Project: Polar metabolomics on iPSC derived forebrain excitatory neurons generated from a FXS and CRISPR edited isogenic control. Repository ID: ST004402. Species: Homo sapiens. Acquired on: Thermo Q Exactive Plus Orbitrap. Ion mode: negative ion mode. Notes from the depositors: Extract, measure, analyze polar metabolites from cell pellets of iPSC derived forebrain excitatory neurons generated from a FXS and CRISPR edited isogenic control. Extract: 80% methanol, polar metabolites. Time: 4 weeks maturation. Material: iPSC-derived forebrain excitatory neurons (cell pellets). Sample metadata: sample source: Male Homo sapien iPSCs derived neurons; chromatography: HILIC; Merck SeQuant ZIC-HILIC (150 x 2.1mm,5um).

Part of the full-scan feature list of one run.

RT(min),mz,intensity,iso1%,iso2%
8.47,132.019,9.4e4,-,-
8.47,135.030,9.4e4,-,-
8.47,142.040,7.8e4,-,-
8.47,104.024,7.8e4,-,-
8.47,135.019,7.6e4,-,-
8.47,199.073,7.4e4,-,-
8.47,148.062,7.2e4,-,-
8.47,162.030,7.0e4,-,-
8.47,182.046,6.9e4,-,-
8.47,172.051,6.9e4,-,-
8.47,185.046,6.6e4,-,-
8.47,218.068,6.1e4,-,-
8.47,98.035,6.1e4,-,-
8.47,212.057,5.7e4,-,-
8.47,79.029,5.6e4,-,-
8.47,144.019,5.5e4,-,-
8.47,94.040,5.5e4,-,-
8.47,187.073,5.4e4,-,-
8.47,147.055,5.3e4,-,-
8.47,197.083,5.1e4,-,-
8.47,180.077,5.0e4,-,-
8.47,108.032,5.0e4,-,-
8.47,215.093,4.9e4,-,-
8.47,149.054,4.6e4,-,-
8.47,181.051,4.6e4,-,-
8.47,172.070,4.6e4,-,-
8.47,117.045,4.5e4,-,-
8.47,158.054,4.4e4,-,-
8.47,241.012,4.3e4,-,-
8.47,189.041,4.0e4,-,-
8.47,164.065,3.9e4,-,-
8.47,220.084,3.9e4,-,-
8.47,97.003,3.7e4,-,-
8.47,197.057,3.6e4,-,-
8.47,160.070,3.4e4,-,-
8.47,265.085,3.4e4,-,-
8.47,123.030,3.2e4,-,-
8.47,99.007,3.1e4,-,-
8.47,227.068,3.3e4,-,-
8.49,113.034,1.5e5,-,-
